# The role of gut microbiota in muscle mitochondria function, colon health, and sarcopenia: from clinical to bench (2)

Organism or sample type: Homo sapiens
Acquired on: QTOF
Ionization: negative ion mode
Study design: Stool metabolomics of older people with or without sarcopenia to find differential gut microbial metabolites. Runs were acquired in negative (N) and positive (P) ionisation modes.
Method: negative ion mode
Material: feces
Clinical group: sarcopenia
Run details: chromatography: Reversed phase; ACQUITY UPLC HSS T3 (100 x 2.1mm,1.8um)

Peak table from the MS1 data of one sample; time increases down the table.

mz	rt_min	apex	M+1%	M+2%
355.175	5.23	4.3e2	-	-
199.133	5.23	3.5e2	-	-
217.850	5.23	3.1e2	-	-
373.259	5.24	4.8e2	-	-
227.034	5.24	4.5e2	-	-
125.874	5.24	3.5e2	-	-
486.224	5.24	3.3e2	-	-
465.250	5.24	3.2e2	-	-
507.295	5.25	8.8e2	-	-
387.108	5.25	5.5e2	-	-
222.831	5.25	4.4e2	-	-
544.274	5.25	4.0e2	-	-
509.310	5.26	7.1e2	-	-
271.154	5.26	4.4e2	-	-
463.269	5.26	4.4e2	-	-
545.279	5.26	3.4e2	-	-
341.196	5.26	8.0e2	-	-
431.180	5.26	5.3e2	-	-
526.265	5.26	4.5e2	-	-
385.184	5.28	1.0e3	-	-
168.030	5.28	7.4e2	-	-
176.837	5.28	6.9e2	-	-
659.327	5.28	6.7e2	47	-
195.933	5.28	4.1e2	-	-
224.827	5.29	4.2e2	-	-
179.071	5.30	1.2e3	-	-
213.113	5.30	5.1e2	-	-
257.138	5.30	4.1e2	-	-
674.330	5.31	6.7e2	-	-
605.295	5.31	6.0e2	-	-
307.071	5.31	3.2e2	-	-
641.317	5.31	2.7e2	-	-
127.077	5.31	1.4e3	-	-
197.079	5.31	1.3e3	-	-
273.066	5.31	1.3e3	-	-
253.142	5.31	4.2e2	-	-
467.264	5.32	1.3e3	-	-
257.166	5.32	1.2e3	-	-
276.039	5.32	7.0e2	-	-
313.164	5.32	7.0e2	-	-
